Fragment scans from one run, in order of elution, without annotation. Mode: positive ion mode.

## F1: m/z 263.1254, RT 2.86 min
M/Z | 263.1255 | 261.1301 | 185.1166 | 223.9443 | 184.0252 | 186.9561 | 214.9438 | 162.9711 | 219.1456 | 167.1043 | 179.9617 | 198.9557 | 109.0756 | 134.9414
Rel. Int. | 100 | 41 | 33 | 30 | 22 | 20 | 19 | 19 | 18 | 18 | 17 | 16 | 15 | 15

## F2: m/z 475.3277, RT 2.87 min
M/Z | 475.3254 | 473.2824 | 472.7955 | 335.7069 | 456.2040 | 196.0874 | 133.1073 | 249.1270 | 219.1002 | 263.1347 | 223.1460 | 178.1188 | 133.0866 | 224.9513
Rel. Int. | 100 | 8 | 8 | 7 | 7 | 7 | 7 | 7 | 6 | 6 | 6 | 6 | 6 | 6

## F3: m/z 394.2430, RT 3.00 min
M/Z | 376.2301 | 394.2411 | 377.2289 | 358.2189 | 378.2257 | 251.1322 | 298.9349 | 315.0411 | 320.9933 | 214.1254 | 242.1089 | 312.2987 | 376.3008 | 117.0725
Rel. Int. | 100 | 54 | 21 | 13 | 12 | 8 | 7 | 7 | 7 | 7 | 7 | 7 | 7 | 7

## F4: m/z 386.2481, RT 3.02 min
M/Z | 386.2444 | 188.0532 | 370.2306 | 185.1642 | 370.7317 | 371.2318 | 205.0811 | 213.1586 | 369.1283 | 384.1784 | 170.1152 | 159.1175 | 217.1250 | 384.2363
Rel. Int. | 100 | 38 | 30 | 25 | 19 | 17 | 16 | 13 | 12 | 12 | 12 | 10 | 9 | 9

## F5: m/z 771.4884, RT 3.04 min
M/Z | 771.4843 | 188.0536 | 205.0799 | 206.0809 | 739.4559 | 189.0560 | 559.3322 | 740.4562 | 529.3101 | 464.2372 | 491.0417 | 497.2624 | 466.2454 | 709.0835
Rel. Int. | 100 | 20 | 18 | 10 | 9 | 8 | 8 | 8 | 7 | 7 | 7 | 6 | 6 | 6

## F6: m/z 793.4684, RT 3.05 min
M/Z | 793.4635 | 551.2233 | 774.3139 | 345.1858 | 751.8331 | 753.0287 | 776.1149 | 352.0233 | 684.7362 | 230.0793 | 211.1403 | 356.9135 | 420.1942 | 584.7269
Rel. Int. | 100 | 8 | 8 | 7 | 6 | 6 | 6 | 6 | 6 | 6 | 6 | 6 | 6 | 6

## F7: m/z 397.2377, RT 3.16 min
M/Z | 394.7612 | 397.2358 | 394.2536 | 395.2614 | 170.1166 | 189.0592 | 207.0850 | 378.7454 | 171.1182 | 394.7059 | 143.0813 | 169.1322 | 394.9788 | 119.0883
Rel. Int. | 100 | 84 | 67 | 31 | 18 | 18 | 16 | 16 | 16 | 16 | 14 | 14 | 13 | 13

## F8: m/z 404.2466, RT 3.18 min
M/Z | 404.2448 | 402.2299 | 191.1054 | 396.1656 | 150.1075 | 333.1444 | 343.1976 | 401.7670 | 252.0728 | 291.1436 | 191.1632 | 278.0629 | 370.2212 | 171.1152
Rel. Int. | 100 | 12 | 11 | 9 | 9 | 9 | 9 | 8 | 8 | 8 | 8 | 8 | 8 | 8

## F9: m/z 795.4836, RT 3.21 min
M/Z | 795.4785 | 793.4649 | 488.3000 | 125.0647 | 379.1748 | 247.1549 | 185.1436 | 108.0926 | 502.1956 | 181.1063 | 373.1683 | 526.8073 | 594.1775 | 448.2975
Rel. Int. | 100 | 79 | 15 | 10 | 9 | 8 | 8 | 8 | 8 | 7 | 7 | 7 | 7 | 7

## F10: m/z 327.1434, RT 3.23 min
M/Z | 327.1411 | 241.1490 | 307.1678 | 213.0772 | 308.1674 | 297.2238 | 153.0752 | 285.2749 | 249.1523 | 124.0785 | 309.1643 | 134.9739 | 325.2178 | 251.1599
Rel. Int. | 100 | 16 | 14 | 11 | 9 | 8 | 8 | 8 | 7 | 7 | 7 | 7 | 6 | 6

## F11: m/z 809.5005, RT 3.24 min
M/Z | 809.4960 | 807.4792 | 547.3884 | 533.3605 | 615.6573 | 473.3067 | 722.4855 | 257.1066 | 480.2166 | 520.2001 | 686.8464 | 733.8716 | 532.2074 | 405.1937
Rel. Int. | 100 | 54 | 7 | 7 | 6 | 6 | 6 | 6 | 5 | 5 | 5 | 5 | 5 | 5

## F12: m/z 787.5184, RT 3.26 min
M/Z | 787.5126 | 785.5020 | 559.3315 | 190.0657 | 561.3432 | 755.4854 | 100.1110 | 207.0991 | 189.0531 | 464.2200 | 713.2920 | 498.2634 | 188.0500 | 280.1581
Rel. Int. | 100 | 47 | 12 | 11 | 11 | 8 | 7 | 7 | 7 | 6 | 6 | 6 | 5 | 5

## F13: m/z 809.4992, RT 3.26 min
M/Z | 809.4958 | 807.4844 | 347.1815 | 658.3755 | 457.2266 | 795.3112 | 452.0480 | 142.0878 | 178.1270 | 420.2509 | 362.1210 | 527.2327 | 307.1953 | 385.1008
Rel. Int. | 100 | 73 | 13 | 9 | 8 | 8 | 7 | 7 | 7 | 7 | 7 | 7 | 6 | 6

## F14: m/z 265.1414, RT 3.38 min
M/Z | 265.1412 | 263.1263 | 263.1596 | 215.0768 | 185.1111 | 162.9488 | 161.0944 | 228.0666 | 156.1090 | 167.0598 | 231.2184 | 136.9394 | 187.0659 | 217.0897
Rel. Int. | 100 | 17 | 8 | 6 | 6 | 6 | 6 | 6 | 6 | 6 | 6 | 5 | 5 | 5

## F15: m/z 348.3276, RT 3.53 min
M/Z | 348.3271 | 346.1641 | 346.3119 | 346.1972 | 226.1385 | 316.0529 | 161.0973 | 331.1575 | 99.0460 | 219.1125 | 303.1242 | 121.1016 | 245.1545 | 256.2658
Rel. Int. | 100 | 13 | 13 | 11 | 8 | 8 | 8 | 8 | 8 | 8 | 7 | 7 | 7 | 7

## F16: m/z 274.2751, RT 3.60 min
M/Z | 274.2730 | 231.1715 | 197.1547 | 217.1251 | 254.2216 | 227.1824 | 160.0957 | 151.0137 | 191.0697 | 131.0842 | 175.1747 | 140.1490 | 162.9744 | 151.0823
Rel. Int. | 100 | 11 | 8 | 6 | 6 | 6 | 5 | 5 | 5 | 5 | 5 | 5 | 5 | 4

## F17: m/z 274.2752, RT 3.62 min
M/Z | 274.2743 | 185.1328 | 213.1595 | 195.0520 | 142.0829 | 247.1300 | 232.0880 | 177.0924 | 119.0882 | 201.1024 | 222.1097 | 259.0698 | 208.0884 | 195.0798
Rel. Int. | 100 | 6 | 5 | 5 | 5 | 5 | 5 | 5 | 4 | 4 | 4 | 4 | 4 | 4

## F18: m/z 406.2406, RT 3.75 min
M/Z | 372.2340 | 406.2407 | 388.2287 | 373.2363 | 389.2256 | 223.1460 | 123.0805 | 404.2248 | 404.2534 | 193.0889 | 243.2219 | 250.1244 | 403.4524 | 115.0590
Rel. Int. | 100 | 40 | 28 | 27 | 25 | 15 | 15 | 13 | 13 | 12 | 11 | 11 | 11 | 10

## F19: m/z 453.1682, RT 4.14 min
M/Z | 453.1669 | 342.1656 | 373.1880 | 397.1913 | 451.2283 | 221.2031 | 225.1815 | 135.0549 | 370.1490 | 217.1134 | 247.0019 | 315.6917 | 100.1114 | 209.0342
Rel. Int. | 100 | 6 | 6 | 6 | 6 | 5 | 5 | 5 | 5 | 5 | 4 | 4 | 4 | 4

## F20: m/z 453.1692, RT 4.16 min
M/Z | 453.1684 | 112.1275 | 283.9284 | 334.1664 | 140.0524 | 279.1895 | 401.3527 | 419.1703 | 325.0786 | 371.8817 | 310.2395 | 163.0709 | 266.1136 | 133.1005
Rel. Int. | 100 | 5 | 4 | 4 | 4 | 4 | 4 | 4 | 4 | 4 | 3 | 3 | 3 | 3

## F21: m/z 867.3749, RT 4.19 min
M/Z | 453.1680 | 454.1689 | 437.1977 | 456.1729 | 455.1651 | 618.2241 | 321.7540 | 705.0300 | 806.0579 | 295.1212 | 212.1104 | 197.1288 | 341.2185 | 126.9597
Rel. Int. | 100 | 26 | 11 | 9 | 9 | 7 | 7 | 7 | 7 | 6 | 6 | 6 | 6 | 6

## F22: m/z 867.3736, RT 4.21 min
M/Z | 453.1657 | 454.1693 | 455.1613 | 228.1091 | 545.1931 | 789.8763 | 461.0981 | 189.0204 | 811.5250 | 437.1937 | 453.0983 | 287.1641 | 309.1205 | 182.9271
Rel. Int. | 100 | 35 | 26 | 7 | 6 | 6 | 5 | 5 | 5 | 5 | 5 | 5 | 5 | 5

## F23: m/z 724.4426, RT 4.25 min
M/Z | 437.1899 | 438.1982 | 453.1601 | 439.1877 | 226.9439 | 273.1434 | 454.1914 | 675.1184 | 648.4360 | 306.2225 | 192.9755 | 311.1250 | 361.1934 | 437.0958
Rel. Int. | 100 | 22 | 11 | 9 | 7 | 7 | 7 | 7 | 6 | 6 | 6 | 6 | 6 | 6

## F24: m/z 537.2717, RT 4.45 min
M/Z | 537.2691 | 311.2540 | 535.2797 | 312.2578 | 313.2681 | 519.9011 | 249.0068 | 437.1970 | 389.2210 | 518.2504 | 230.9882 | 201.0208 | 273.1338 | 478.6613
Rel. Int. | 100 | 24 | 10 | 7 | 6 | 6 | 5 | 5 | 4 | 4 | 4 | 4 | 4 | 4

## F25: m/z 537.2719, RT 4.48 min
M/Z | 537.2696 | 311.2552 | 535.2861 | 312.2583 | 439.3047 | 450.0447 | 279.1266 | 492.2155 | 91.0559 | 135.1244 | 146.1160 | 321.8823 | 259.1662 | 312.2991
Rel. Int. | 100 | 37 | 10 | 9 | 4 | 4 | 4 | 4 | 4 | 3 | 3 | 3 | 3 | 3

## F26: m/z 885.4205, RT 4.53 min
M/Z | 885.4177 | 311.1225 | 575.2978 | 738.3633 | 557.2906 | 720.3530 | 739.3622 | 475.2602 | 227.0479 | 547.3060 | 312.1290 | 503.2628 | 867.4097 | 457.2594
Rel. Int. | 100 | 31 | 23 | 20 | 18 | 14 | 14 | 14 | 13 | 10 | 9 | 9 | 9 | 8

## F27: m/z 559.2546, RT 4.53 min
M/Z | 559.2518 | 270.9873 | 556.3099 | 288.9410 | 408.1000 | 245.1177 | 489.1911 | 291.1375 | 313.1510 | 359.1392 | 256.2173 | 223.0632 | 253.0983 | 557.2485
Rel. Int. | 100 | 12 | 10 | 9 | 8 | 8 | 8 | 7 | 7 | 7 | 7 | 7 | 7 | 7

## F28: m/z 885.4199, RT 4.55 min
M/Z | 885.4150 | 575.2983 | 311.1240 | 738.3640 | 720.3522 | 547.3038 | 557.2908 | 475.2606 | 867.4127 | 739.3671 | 521.2686 | 539.2770 | 721.3519 | 136.0751
Rel. Int. | 100 | 37 | 30 | 25 | 15 | 15 | 15 | 13 | 11 | 10 | 10 | 9 | 9 | 9

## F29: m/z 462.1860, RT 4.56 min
M/Z | 462.1868 | 293.1329 | 275.0583 | 161.0973 | 444.6609 | 159.0074 | 411.3029 | 302.1342 | 240.0482 | 266.9719 | 316.1414 | 359.0111 | 148.0623 | 204.0248
Rel. Int. | 100 | 7 | 5 | 5 | 5 | 5 | 5 | 5 | 4 | 4 | 4 | 4 | 4 | 4

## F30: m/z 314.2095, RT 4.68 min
M/Z | 314.2070 | 235.1285 | 189.1655 | 297.1794 | 221.1617 | 216.1556 | 295.2337 | 147.0775 | 312.2650 | 141.1334 | 155.0616 | 277.1297 | 173.9731 | 239.1053
Rel. Int. | 100 | 13 | 11 | 11 | 11 | 10 | 10 | 10 | 9 | 9 | 9 | 9 | 9 | 9

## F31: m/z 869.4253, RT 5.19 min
M/Z | 869.4203 | 575.2997 | 295.1272 | 704.3580 | 227.0492 | 475.2615 | 557.2953 | 576.2972 | 722.3693 | 547.3031 | 457.2508 | 213.0372 | 851.4092 | 705.3603
Rel. Int. | 100 | 29 | 26 | 21 | 19 | 15 | 14 | 13 | 13 | 12 | 11 | 8 | 8 | 8

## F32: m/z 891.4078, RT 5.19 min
M/Z | 891.4048 | 762.3592 | 529.1292 | 559.1453 | 530.1434 | 716.3518 | 272.9993 | 560.1541 | 651.8969 | 241.2062 | 717.3666 | 623.7349 | 847.3822 | 245.1136
Rel. Int. | 100 | 12 | 6 | 5 | 5 | 4 | 4 | 4 | 4 | 4 | 4 | 4 | 4 | 3

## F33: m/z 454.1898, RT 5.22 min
M/Z | 454.1885 | 212.0436 | 302.1335 | 191.0206 | 133.1168 | 284.1133 | 165.0085 | 432.1631 | 188.0285 | 290.9950 | 271.1081 | 397.1793 | 221.0494 | 280.1184
Rel. Int. | 100 | 11 | 11 | 10 | 9 | 9 | 9 | 8 | 8 | 8 | 8 | 8 | 7 | 7

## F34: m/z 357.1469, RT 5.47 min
M/Z | 357.1486 | 131.0847 | 328.1999 | 140.0525 | 355.2907 | 355.1849 | 273.1403 | 147.0220 | 215.0567 | 166.0703 | 134.1013 | 105.0677 | 227.1812 | 266.0392
Rel. Int. | 100 | 77 | 50 | 47 | 40 | 38 | 34 | 33 | 33 | 33 | 32 | 31 | 31 | 30

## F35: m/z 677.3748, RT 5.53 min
M/Z | 677.3726 | 515.3174 | 347.0989 | 516.3275 | 348.1909 | 466.9544 | 376.2548 | 311.1217 | 325.1633 | 332.2881 | 580.1967 | 388.0161 | 640.2448 | 266.9618
Rel. Int. | 100 | 19 | 6 | 5 | 4 | 4 | 4 | 3 | 3 | 3 | 3 | 3 | 3 | 3

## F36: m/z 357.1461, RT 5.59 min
M/Z | 357.1431 | 355.2794 | 328.2061 | 105.0713 | 313.1738 | 192.1527 | 328.2553 | 187.0608 | 100.0178 | 132.0899 | 152.1189 | 229.0750 | 341.1190 | 171.1129
Rel. Int. | 100 | 86 | 71 | 54 | 53 | 43 | 43 | 41 | 39 | 39 | 39 | 39 | 39 | 38

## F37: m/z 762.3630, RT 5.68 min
M/Z | 762.3577 | 515.2495 | 514.2344 | 713.7959 | 133.0682 | 645.8713 | 316.2006 | 641.2463 | 241.1558 | 430.1050 | 499.3271 | 163.1190 | 291.1911 | 522.2805
Rel. Int. | 100 | 16 | 13 | 12 | 11 | 11 | 11 | 11 | 11 | 11 | 11 | 10 | 10 | 10

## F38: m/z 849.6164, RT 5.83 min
M/Z | 579.3912 | 309.1720 | 580.3963 | 327.1855 | 579.2806 | 315.1883 | 328.1855 | 353.2655 | 581.3979 | 310.1741 | 345.1976 | 153.0202 | 580.2744 | 341.0490
Rel. Int. | 100 | 42 | 40 | 40 | 21 | 21 | 13 | 11 | 10 | 10 | 8 | 7 | 5 | 5

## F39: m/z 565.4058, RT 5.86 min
M/Z | 293.2079 | 294.2141 | 295.2225 | 555.2577 | 348.1312 | 456.2423 | 351.1009 | 168.0982 | 432.2573 | 533.7187 | 163.0962 | 221.2295 | 229.1530 | 363.1697
Rel. Int. | 100 | 22 | 13 | 9 | 9 | 8 | 8 | 7 | 7 | 7 | 7 | 7 | 7 | 7

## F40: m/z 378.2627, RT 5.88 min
M/Z | 378.2624 | 297.2372 | 376.2169 | 375.2076 | 164.1222 | 187.1503 | 171.0502 | 229.1831 | 116.1418 | 299.1954 | 285.9372 | 323.0719 | 173.0028 | 134.1011
Rel. Int. | 100 | 24 | 21 | 16 | 13 | 13 | 13 | 13 | 13 | 12 | 12 | 11 | 10 | 10

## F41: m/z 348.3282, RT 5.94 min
M/Z | 348.3289 | 203.0807 | 91.9623 | 219.0774 | 245.1167 | 291.1937 | 262.1035 | 235.1276 | 222.1934 | 311.0979 | 148.0860 | 322.9907 | 277.1122 | 160.0860
Rel. Int. | 100 | 51 | 50 | 48 | 48 | 47 | 43 | 39 | 37 | 37 | 36 | 36 | 34 | 33

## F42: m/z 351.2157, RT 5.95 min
M/Z | 351.2125 | 291.1924 | 273.1995 | 153.1221 | 253.1489 | 349.3360 | 292.1980 | 252.0607 | 129.0696 | 232.1428 | 105.0682 | 196.1379 | 275.8839 | 158.9621
Rel. Int. | 100 | 12 | 7 | 6 | 6 | 6 | 5 | 5 | 5 | 5 | 4 | 4 | 4 | 4

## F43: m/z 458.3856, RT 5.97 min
M/Z | 458.3837 | 456.2825 | 375.2554 | 188.0309 | 243.1320 | 141.0528 | 382.1613 | 382.3091 | 226.0992 | 151.1091 | 123.1204 | 210.0800 | 413.2784 | 95.0859
Rel. Int. | 100 | 15 | 13 | 10 | 8 | 8 | 8 | 8 | 8 | 7 | 7 | 7 | 7 | 7

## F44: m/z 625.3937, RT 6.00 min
M/Z | 625.3909 | 264.0689 | 351.2201 | 589.3268 | 323.2332 | 340.1453 | 369.1234 | 623.3938 | 130.0618 | 229.0478 | 293.1511 | 293.2195 | 351.0080 | 531.0189
Rel. Int. | 100 | 8 | 5 | 5 | 4 | 4 | 4 | 4 | 4 | 4 | 4 | 4 | 4 | 4

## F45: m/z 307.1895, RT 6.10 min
M/Z | 307.1886 | 305.3039 | 304.2923 | 305.2111 | 247.1660 | 233.9660 | 255.0590 | 247.1284 | 274.1611 | 175.1460 | 227.1063 | 198.9886 | 213.2358 | 275.1044
Rel. Int. | 100 | 12 | 3 | 2 | 2 | 2 | 2 | 2 | 1 | 1 | 1 | 1 | 1 | 1

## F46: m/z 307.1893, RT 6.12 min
M/Z | 307.1878 | 305.3021 | 212.2370 | 304.2992 | 305.2071 | 305.1647 | 128.9792 | 263.0319 | 246.0739 | 265.1278 | 129.0629 | 207.0983 | 223.1761 | 193.1169
Rel. Int. | 100 | 46 | 9 | 8 | 7 | 5 | 5 | 5 | 5 | 5 | 5 | 4 | 4 | 4

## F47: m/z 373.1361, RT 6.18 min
M/Z | 293.2098 | 294.2123 | 276.2042 | 147.1232 | 250.1144 | 295.2265 | 297.2270 | 309.1656 | 300.2094 | 106.0734 | 131.0965 | 162.8828 | 166.0683 | 188.0008
Rel. Int. | 100 | 29 | 12 | 10 | 10 | 9 | 9 | 9 | 8 | 8 | 8 | 8 | 8 | 8

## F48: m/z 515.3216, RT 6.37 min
M/Z | 515.3190 | 512.2966 | 513.2155 | 399.7162 | 371.1578 | 407.7906 | 461.7013 | 243.9463 | 365.1578 | 467.3121 | 495.9586 | 302.9892 | 335.2339 | 431.6999
Rel. Int. | 100 | 1 | 1 | 1 | 1 | 1 | 1 | 1 | 1 | 1 | 1 | 1 | 1 | 1

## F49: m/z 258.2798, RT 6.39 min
M/Z | 258.2779 | 256.3006 | 256.2620 | 240.2729 | 229.1199 | 243.1630 | 105.0742 | 226.1770 | 243.1941 | 112.0537 | 209.1060 | 147.1160 | 113.0567 | 140.1207
Rel. Int. | 100 | 38 | 14 | 13 | 9 | 9 | 8 | 8 | 8 | 8 | 7 | 7 | 7 | 7

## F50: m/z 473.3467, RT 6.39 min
M/Z | 473.3422 | 399.2500 | 355.2116 | 471.2856 | 255.1189 | 345.2296 | 397.2481 | 197.0641 | 298.2815 | 353.2248 | 235.1666 | 293.2123 | 313.2667 | 207.0761
Rel. Int. | 100 | 8 | 7 | 7 | 7 | 7 | 7 | 6 | 6 | 6 | 6 | 6 | 6 | 6

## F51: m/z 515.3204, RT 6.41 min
M/Z | 515.3181 | 513.3215 | 459.3098 | 348.1519 | 512.4152 | 495.3818 | 420.2387 | 158.9670 | 472.2682 | 235.0508 | 253.0601 | 283.1510 | 441.1961 | 448.9430
Rel. Int. | 100 | 10 | 6 | 6 | 6 | 5 | 5 | 5 | 4 | 4 | 4 | 4 | 4 | 4

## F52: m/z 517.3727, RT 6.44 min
M/Z | 517.3715 | 515.3146 | 459.3202 | 367.1112 | 277.1913 | 300.2099 | 470.4233 | 362.8412 | 222.9918 | 185.0518 | 349.1500 | 360.1997 | 442.3091 | 450.1417
Rel. Int. | 100 | 51 | 10 | 9 | 9 | 8 | 8 | 7 | 7 | 7 | 7 | 7 | 7 | 7

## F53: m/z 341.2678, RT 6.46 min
M/Z | 341.2651 | 115.0398 | 322.1733 | 163.1548 | 303.6923 | 264.0849 | 139.0789 | 147.1160 | 219.0797 | 266.1071 | 237.1087 | 326.2602 | 159.1175 | 332.2372
Rel. Int. | 100 | 2 | 2 | 2 | 2 | 2 | 2 | 2 | 2 | 1 | 1 | 1 | 1 | 1

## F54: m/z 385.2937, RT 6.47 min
M/Z | 385.2921 | 140.9914 | 131.0829 | 175.1404 | 143.0121 | 369.2265 | 157.1004 | 297.1551 | 343.2319 | 383.1774 | 211.1516 | 366.2685 | 268.1369 | 283.1977
Rel. Int. | 100 | 4 | 4 | 3 | 3 | 3 | 3 | 3 | 3 | 3 | 3 | 3 | 3 | 3

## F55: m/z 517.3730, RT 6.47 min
M/Z | 517.3689 | 515.3188 | 486.4034 | 457.2592 | 203.1397 | 431.1368 | 493.2487 | 510.2564 | 515.0648 | 333.2719 | 499.1853 | 512.5114 | 377.1546 | 368.2443
Rel. Int. | 100 | 98 | 10 | 9 | 9 | 8 | 8 | 8 | 8 | 8 | 8 | 7 | 7 | 7

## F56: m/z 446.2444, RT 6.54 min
M/Z | 446.2416 | 443.2585 | 231.0156 | 303.1303 | 360.3349 | 231.1790 | 245.1345 | 398.7248 | 175.0639 | 363.2651 | 269.1936 | 308.1653 | 387.1456 | 402.1779
Rel. Int. | 100 | 3 | 3 | 2 | 2 | 2 | 2 | 2 | 2 | 2 | 2 | 2 | 2 | 2

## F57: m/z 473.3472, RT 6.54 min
M/Z | 473.3429 | 395.2754 | 313.2770 | 471.3138 | 134.9298 | 286.0515 | 142.9419 | 414.6710 | 188.0990 | 471.7579 | 276.0287 | 247.1329 | 279.0827 | 280.1244
Rel. Int. | 100 | 6 | 5 | 5 | 4 | 4 | 3 | 3 | 3 | 3 | 3 | 3 | 3 | 3

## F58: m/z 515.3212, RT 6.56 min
M/Z | 515.3176 | 512.3115 | 499.2667 | 295.0829 | 161.0540 | 255.7169 | 264.9621 | 419.0233 | 513.2910 | 293.2395 | 417.2448 | 454.3228 | 306.1563 | 449.9004
Rel. Int. | 100 | 2 | 2 | 1 | 1 | 1 | 1 | 1 | 1 | 1 | 1 | 1 | 1 | 1

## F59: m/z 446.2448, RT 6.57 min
M/Z | 446.2421 | 444.2736 | 333.1155 | 443.2849 | 131.0897 | 181.1009 | 316.2610 | 265.1921 | 419.1904 | 410.2672 | 441.7644 | 334.8906 | 423.2876 | 220.1355
Rel. Int. | 100 | 13 | 9 | 9 | 9 | 9 | 8 | 7 | 7 | 7 | 7 | 7 | 7 | 6

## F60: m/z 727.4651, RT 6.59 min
M/Z | 727.4589 | 725.1039 | 676.3553 | 712.3726 | 661.4482 | 113.0568 | 502.2406 | 160.1234 | 332.3316 | 360.2485 | 329.8978 | 488.6976 | 515.3586 | 711.5228
Rel. Int. | 100 | 8 | 8 | 7 | 7 | 7 | 7 | 7 | 7 | 7 | 6 | 6 | 6 | 6

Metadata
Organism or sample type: Cyanobacteria
Instrument: maXis
Preparation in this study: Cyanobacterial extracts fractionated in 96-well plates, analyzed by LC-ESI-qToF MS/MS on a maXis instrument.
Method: LC-ESI-qToF MS/MS, maXis
Study: Cyanobacteria
